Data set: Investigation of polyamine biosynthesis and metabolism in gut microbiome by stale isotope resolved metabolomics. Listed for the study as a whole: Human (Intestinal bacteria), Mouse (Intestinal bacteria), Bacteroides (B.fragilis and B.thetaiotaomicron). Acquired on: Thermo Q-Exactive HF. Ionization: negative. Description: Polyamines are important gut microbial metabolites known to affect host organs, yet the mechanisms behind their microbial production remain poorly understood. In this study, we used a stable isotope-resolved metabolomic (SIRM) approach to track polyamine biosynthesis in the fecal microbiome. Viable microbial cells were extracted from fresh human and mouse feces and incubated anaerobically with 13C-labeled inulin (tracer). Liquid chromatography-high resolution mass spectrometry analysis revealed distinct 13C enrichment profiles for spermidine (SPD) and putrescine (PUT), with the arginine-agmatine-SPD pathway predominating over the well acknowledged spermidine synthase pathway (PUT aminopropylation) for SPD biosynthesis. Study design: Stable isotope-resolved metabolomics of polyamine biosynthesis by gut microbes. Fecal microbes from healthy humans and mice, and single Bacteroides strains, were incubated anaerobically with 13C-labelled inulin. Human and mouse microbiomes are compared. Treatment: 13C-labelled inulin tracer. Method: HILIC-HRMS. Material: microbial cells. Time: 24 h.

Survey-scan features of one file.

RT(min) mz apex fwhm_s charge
9.20 101.0584 1.9e6 3 -
9.20 68.9935 1.3e6 3 -
9.21 145.0593 4.4e6 19 1
9.21 128.0328 4.1e6 5 1
9.21 151.0601 8.5e5 13 1
9.21 131.0437 6.2e5 15 -
9.21 299.0410 4.3e5 279 -
9.21 115.0740 1.8e6 4 -
9.22 65.0124 2.8e6 9 -
9.22 101.0584 2.6e6 2 -
9.22 68.9935 2.0e6 2 -
9.22 87.0428 8.8e5 15 -
9.23 91.0197 4.2e6 3 -
9.23 61.9862 4.0e6 12 -
9.23 93.0322 8.3e5 2 1
9.23 94.9782 6.8e5 7 -
9.23 149.0533 5.3e5 4 -
9.23 166.9836 3.6e5 5 -
9.24 147.0467 1.8e6 10 -
9.24 59.0118 9.4e5 3 -
9.25 177.0482 5.6e5 8 -
9.25 267.0090 4.8e5 13 1
9.25 256.1277 4.2e5 17 -
9.25 346.0526 4.0e5 16 -
9.27 128.0328 3.0e6 5 -
9.27 150.0567 2.4e6 10 -
9.27 132.0277 2.3e6 8 -
9.27 115.0740 2.1e6 6 -
9.27 121.0270 8.9e5 12 -
9.27 143.1052 7.5e5 8 -
9.27 171.0030 5.2e5 12 -
9.29 101.0584 1.8e6 1 -
9.29 91.0197 5.3e6 5 -
9.29 61.9862 4.1e6 8 1
9.29 68.9935 1.9e6 5 -
9.29 102.0536 4.4e5 10 -
9.33 150.0567 1.3e6 8 -
9.33 61.9946 8.0e5 1 -
9.34 128.0328 2.2e6 3 -
9.35 132.0277 2.6e6 5 -
9.35 143.1052 5.6e5 5 -
9.36 62.9952 7.6e5 2 -
9.37 121.0271 6.1e5 2 -
9.39 65.0124 2.0e6 2 -
9.39 68.9936 1.4e6 4 -
9.39 128.0328 1.1e6 2 -
9.40 121.0270 7.3e5 3 -
9.40 91.0197 3.3e6 5 -
9.40 101.0584 1.9e6 3 -
9.40 93.0322 7.4e5 9 -
9.40 87.0428 6.6e5 3 -
9.44 65.0124 2.3e6 3 -
9.44 115.0740 1.8e6 9 -
9.46 132.0277 7.0e6 6 -
9.46 135.0378 4.9e6 5 1
9.46 128.0328 1.7e6 4 -
9.46 171.1364 1.3e6 271 -
9.46 61.9946 9.4e5 1 -
9.47 91.0197 2.6e6 2 -
9.47 61.9944 9.3e5 3 -
9.48 59.0118 8.4e5 18 -
9.49 65.0124 2.3e6 3 -
9.50 115.0740 1.8e6 9 -
9.50 165.0383 1.8e6 21 -
9.50 128.0328 1.4e6 2 -
9.50 121.0270 8.4e5 5 1
9.50 91.0197 4.6e6 10 -
9.50 101.0584 2.4e6 3 -
9.50 68.9936 1.6e6 7 -
9.50 93.0322 8.1e5 3 -
9.50 87.0428 7.0e5 6 -
9.52 212.0725 5.6e5 460 -
9.52 116.0693 4.7e5 23 -
9.52 136.0411 3.9e5 2 -
9.53 65.0124 1.7e6 1 -
9.55 61.9946 8.9e5 2 -
9.55 65.0124 2.4e6 5 -
9.56 62.9952 7.5e5 2 -
9.57 136.0411 3.7e5 2 -
9.58 101.0584 2.0e6 5 -
9.58 62.9952 9.6e5 2 -
9.58 121.0270 7.2e5 6 -
9.58 190.0605 4.1e6 11 1
9.58 188.0538 2.3e6 11 1
9.58 270.9862 1.8e6 16 1
9.61 128.0328 2.6e6 5 -
9.61 74.0225 3.8e5 2 -
9.62 134.0344 1.4e6 16 -
9.64 101.0584 1.9e6 1 -
9.64 62.9952 9.8e5 3 -
9.65 121.0270 6.1e5 2 1
9.65 149.0534 3.7e5 7 -
9.66 91.0197 3.1e6 2 -
9.66 115.0740 1.5e6 3 -
9.66 179.0549 5.2e6 20 -
9.66 267.0090 4.9e5 11 -
9.67 74.0225 4.6e5 3 -
9.68 91.0197 5.2e6 2 -
9.68 65.0124 3.5e6 3 -
9.68 150.0567 2.3e6 6 -
9.68 68.9936 2.0e6 2 -
9.68 59.0118 1.1e6 3 -
9.68 104.0329 1.0e6 6 1
9.68 87.0428 8.4e5 11 -
9.70 128.0328 4.2e6 7 1
9.70 148.0501 3.7e6 7 -
9.70 101.0584 3.1e6 6 -
9.70 147.0467 3.0e6 7 -
9.70 115.0740 2.4e6 2 1
9.70 167.9944 1.9e6 16 -
9.70 165.0383 1.9e6 17 -
9.70 151.0601 1.3e6 5 -
9.70 192.0310 1.3e6 10 1
9.70 93.0322 1.0e6 12 1
9.70 121.0270 9.7e5 4 -
9.70 143.1052 8.5e5 21 -
9.70 149.0534 7.6e5 6 -
9.70 74.0225 7.5e5 2 -
9.70 102.0537 5.3e5 8 -
9.70 205.1572 4.6e5 184 -
9.70 173.0542 4.5e5 5 -
9.70 115.0012 4.0e5 18 -
9.74 91.0197 5.4e6 5 -
9.74 112.0380 1.1e6 5 -
9.74 94.9783 9.8e5 5 -
9.74 93.0322 9.0e5 7 -
9.74 87.0428 8.6e5 6 -
9.74 74.0225 8.1e5 5 -
9.75 59.0118 8.5e5 3 1
9.76 128.0329 2.8e6 2 -
9.77 101.0584 1.7e6 1 -
9.79 131.0801 5.8e5 4 -
9.80 121.0270 8.0e5 9 -
9.81 112.0380 1.4e6 3 -
9.83 59.0118 9.0e5 7 -
9.83 147.0273 6.9e5 3 -
9.83 94.9782 6.2e5 3 -
9.86 112.0380 2.1e6 3 -
9.86 61.0035 7.7e5 1 -
9.86 93.0322 6.7e5 3 -
9.88 131.0801 1.3e6 5 1
9.88 147.0273 8.3e5 4 -
9.88 143.1052 7.3e5 18 -
9.88 128.0328 3.8e5 2 -
9.91 132.0277 8.9e6 7 -
9.91 91.0197 6.2e6 6 -
9.91 61.9862 4.7e6 36 1
9.91 112.0380 4.3e6 3 1
9.91 101.0584 3.2e6 5 -
9.91 174.0858 2.5e6 9 -
9.91 65.0124 2.3e6 4 -
9.91 68.9936 2.2e6 5 -
9.91 115.0740 2.0e6 7 -
9.91 146.0433 1.8e6 2 -
9.91 87.0428 9.7e5 22 1
9.91 117.0169 8.2e5 3 1
9.91 84.0068 7.8e5 8 -
9.91 121.0270 7.1e5 4 -
9.91 74.9885 4.3e5 2 -
9.94 167.9768 6.6e5 5 -
9.97 68.9935 1.3e6 3 -
9.97 131.0801 9.0e5 5 -
9.98 112.0380 2.8e6 3 -
9.98 147.0273 9.1e5 5 -
9.98 93.0322 6.6e5 3 -
9.99 101.0584 2.7e6 2 -
9.99 178.0517 1.3e6 12 -
9.99 179.0549 6.4e6 7 1
9.99 174.0858 2.0e6 4 -
9.99 165.0383 1.5e6 3 -
9.99 59.0118 8.6e5 6 -
9.99 121.0270 7.8e5 11 -
10.00 135.0378 9.2e6 14 1
10.00 174.0382 6.9e6 12 1
10.00 112.0380 4.6e6 5 -
10.00 190.0153 3.8e6 13 -
10.00 177.0482 3.5e6 12 -
10.00 65.0124 3.0e6 4 -
10.00 101.0584 3.0e6 8 -
10.00 115.0740 2.2e6 3 -
10.00 68.9935 2.2e6 4 -
10.00 167.9768 1.3e6 8 -
10.00 117.0169 1.2e6 17 -
10.00 88.0381 4.2e5 4 -
10.00 86.0224 3.7e5 12 -
10.02 61.9945 1.2e6 1 -
10.02 132.0277 8.9e6 5 -
10.08 91.0197 2.4e6 2 -
10.08 165.0383 1.5e6 8 -
10.08 167.9768 9.3e5 10 -
10.08 143.1052 7.3e5 16 1
10.08 129.0168 6.1e5 4 -
10.09 112.0380 1.9e6 5 -
10.10 93.0322 7.0e5 4 -
10.12 147.0273 2.2e6 5 -
10.12 91.0197 3.1e6 5 -
10.12 68.9936 1.4e6 5 -
10.12 61.0036 7.7e5 3 -
10.13 61.9862 2.6e6 7 -
10.13 93.0322 6.1e5 2 -
10.15 147.0273 2.4e6 2 -
10.15 61.9945 1.3e6 3 -
10.16 61.9862 3.8e6 2 -
10.16 101.0584 2.7e6 5 -
10.16 65.0124 2.4e6 5 -
10.16 112.0380 2.3e6 2 -
10.16 132.0277 2.1e6 3 -
10.16 68.9936 1.9e6 4 -
10.16 135.0378 1.4e6 3 -
10.16 62.9952 1.4e6 11 -
10.16 94.9782 1.1e6 2 -
10.16 93.0322 8.8e5 2 -
10.16 59.0118 7.6e5 4 1
10.20 341.1057 2.4e6 12 1
10.20 112.0380 1.4e6 2 -
10.20 147.0273 3.9e6 5 -
10.20 59.0118 6.4e5 2 -
10.20 404.1009 4.2e5 9 -
10.21 129.0168 7.6e5 4 -
10.22 84.0068 3.8e5 2 -
10.23 112.0380 1.4e6 1 -
10.24 68.9935 2.1e6 2 -
10.25 61.9862 4.1e6 21 1
10.25 147.0274 3.6e6 4 1
10.25 101.0584 3.0e6 1 -
10.25 65.0124 2.7e6 7 -
10.25 112.0380 2.5e6 3 -
10.25 165.0383 1.5e6 29 -
10.25 94.9782 1.0e6 3 -
10.25 93.0322 9.7e5 4 -
10.25 84.0068 8.2e5 5 1
10.25 59.0118 8.1e5 4 -
10.25 167.9768 7.4e5 6 -
10.26 121.0270 7.2e5 19 -
10.26 68.9936 1.5e6 2 -
10.26 61.9946 1.4e6 1 -
10.33 112.0380 2.2e6 9 -
10.33 68.9936 1.3e6 3 -
10.33 171.0038 1.2e6 18 -
10.33 93.0322 5.8e5 2 1
10.34 59.0118 7.3e5 9 -
10.38 65.0124 1.9e6 3 -
10.38 68.9936 1.3e6 4 -
10.38 91.0197 3.0e6 6 -
10.42 65.0124 1.9e6 1 -
10.42 68.9935 1.3e6 2 -
10.42 61.0034 6.6e5 2 -
10.43 61.9946 1.1e6 1 -
10.43 323.0256 3.7e5 16 -
10.45 68.9935 1.2e6 2 -
10.45 120.0100 7.0e5 11 -
10.45 145.0117 6.5e5 4 1
10.47 65.0124 2.4e6 3 -
10.47 91.0197 4.0e6 2 -
10.47 93.0322 7.2e5 6 -
10.47 145.0117 7.1e5 7 -
10.47 87.0428 7.1e5 5 -
10.47 121.0270 7.0e5 3 -
10.51 129.0168 6.9e5 2 -
10.52 91.0197 4.6e6 2 -
10.52 147.0273 3.9e6 5 -
10.52 115.0740 1.8e6 9 -
10.52 94.9782 8.4e5 3 -
10.53 65.0124 2.6e6 5 -
10.55 275.1224 3.8e5 11 -
10.55 147.0273 4.8e6 2 1
10.55 91.0197 4.4e6 2 -
10.55 129.0168 1.0e6 3 1
10.56 117.0169 1.5e6 8 1
10.59 147.0273 4.3e6 5 -
10.61 68.9935 1.2e6 2 -
10.62 61.9946 8.6e5 1 -
10.63 61.9862 4.0e6 6 -
10.63 91.0197 3.6e6 5 -
10.63 65.0124 2.3e6 5 -
10.63 101.0584 2.3e6 5 -
10.63 94.9782 6.4e5 3 -
10.65 68.9935 1.8e6 2 -
10.65 143.1052 5.3e5 3 1
10.66 84.0068 8.4e5 5 -
10.67 91.0197 6.2e6 2 1
10.67 61.9862 5.2e6 3 1
10.67 101.0584 3.6e6 3 1
10.67 147.0273 3.2e6 2 -
10.67 65.0124 2.6e6 2 1
10.67 115.0740 2.4e6 3 -
10.67 165.0383 1.8e6 24 -
10.67 94.9782 1.2e6 2 -
10.67 93.0322 1.1e6 3 1
10.67 87.0428 1.1e6 7 -
10.67 121.0270 8.6e5 12 -
10.67 157.1208 6.7e5 441 1
10.67 100.9832 5.5e5 3 -
10.67 112.9831 4.7e5 49 -
10.67 75.0065 4.6e5 2 -
10.67 73.0273 4.6e5 19 -
10.67 129.0896 4.3e5 80 -
10.67 96.9673 4.0e5 9 -
10.67 85.0020 3.7e5 7 -
10.67 74.9885 3.6e5 2 -
10.67 297.0444 2.9e6 527 -
10.67 59.0118 1.2e6 14 1
10.67 298.0434 5.5e5 283 -
10.67 239.0570 4.9e5 6 -
10.68 59.0118 1.0e6 4 -
10.69 61.9946 1.0e6 1 -
10.71 65.0124 2.4e6 2 -
10.72 91.0197 4.4e6 3 -
10.72 68.9935 1.8e6 2 -
10.72 94.9782 8.5e5 4 -
10.72 61.9946 1.2e6 1 -
10.73 65.0124 2.0e6 1 -
10.73 93.0322 7.3e5 2 -
10.77 91.0197 6.6e6 7 -
10.77 65.0124 2.5e6 2 -
10.77 59.0118 8.1e5 2 1
10.77 121.0270 7.1e5 2 -
10.78 167.9944 1.4e6 1 -
10.82 65.0124 2.6e6 3 -
10.82 68.9936 2.0e6 2 -
10.82 59.0118 9.5e5 4 -
10.82 93.0322 8.0e5 1 -
10.82 121.0270 7.2e5 3 -
10.83 133.0117 1.1e6 1 -
10.84 61.9944 1.2e6 1 -
10.85 93.0322 6.5e5 3 -
10.86 94.9782 6.0e5 2 -
10.86 115.0012 4.1e5 5 -
10.87 91.0197 5.3e6 2 -
10.87 115.0740 2.2e6 3 -
10.87 68.9936 2.1e6 2 -
10.87 121.0270 9.2e5 3 -
10.87 59.0118 8.5e5 5 -
10.89 61.9862 4.7e6 12 -
10.89 101.0584 3.6e6 7 -
10.89 68.9936 2.4e6 8 1
10.89 115.0740 2.3e6 2 1
10.89 65.0124 2.2e6 1 -
10.89 93.0322 9.7e5 5 1
10.89 143.1052 8.2e5 28 -
10.89 88.9857 5.5e5 2 -
10.89 98.0224 4.7e5 6 -
10.91 61.9943 1.1e6 1 -
10.94 136.0218 4.7e5 6 -
10.97 101.0584 3.1e6 4 -
10.97 87.0428 9.3e5 5 -
10.98 115.0740 1.6e6 3 -
10.98 183.9717 2.1e6 13 1
10.98 121.0270 7.6e5 6 -
10.98 136.0218 6.2e5 3 -
11.00 91.0198 3.5e6 2 -
11.01 91.0197 5.8e6 2 -
11.01 133.0118 5.6e6 14 1
11.01 115.0740 2.0e6 3 -
11.01 94.9782 1.1e6 3 -
11.01 93.0322 9.7e5 6 1
11.01 84.0068 9.2e5 29 -
11.01 136.0218 5.5e5 7 1
11.01 115.0012 4.8e5 6 1
11.02 263.9109 1.4e6 12 -
11.03 65.0124 2.3e6 4 -
11.03 68.9936 1.8e6 6 -
11.03 59.0118 8.4e5 14 -
11.04 93.0322 7.8e5 2 -
11.09 101.0584 2.3e6 1 -
11.09 65.0124 2.0e6 2 -
11.09 93.0322 6.9e5 3 -
11.12 115.0740 1.8e6 9 -
11.12 165.0383 1.7e6 30 -
11.12 315.0550 4.6e5 212 -
11.12 136.0217 4.0e5 2 -
11.13 91.0197 5.0e6 10 -
11.13 101.0584 2.6e6 3 -
11.13 68.9935 1.7e6 2 -
11.13 93.0322 8.7e5 5 1
11.13 87.0428 7.7e5 10 1
11.13 75.0065 4.3e5 11 -
11.15 96.9672 2.7e6 3 -
11.15 68.9936 1.6e6 2 -
11.16 94.9782 6.0e5 5 -
11.17 233.9345 1.5e6 15 -
11.19 59.0118 6.4e5 4 -
11.20 65.0124 2.4e6 12 -
11.22 59.0118 7.8e5 4 -
11.22 93.0322 5.6e5 2 -
11.23 62.9952 8.4e5 3 -
11.24 68.9935 1.3e6 2 -
11.24 93.0322 6.1e5 5 -
11.24 78.9568 5.0e5 5 -
11.24 94.9782 4.7e5 6 -
11.26 91.0197 2.5e6 2 -
11.28 143.1052 7.7e5 7 -
11.29 96.9672 4.5e6 9 -
11.29 91.0197 2.6e6 4 -
11.30 68.9936 1.1e6 2 -
11.32 96.9672 4.8e6 1 -
11.32 65.0124 1.8e6 5 -
11.34 87.0428 7.3e5 10 -
11.34 59.0118 7.1e5 5 -
11.34 84.0068 6.5e5 6 -
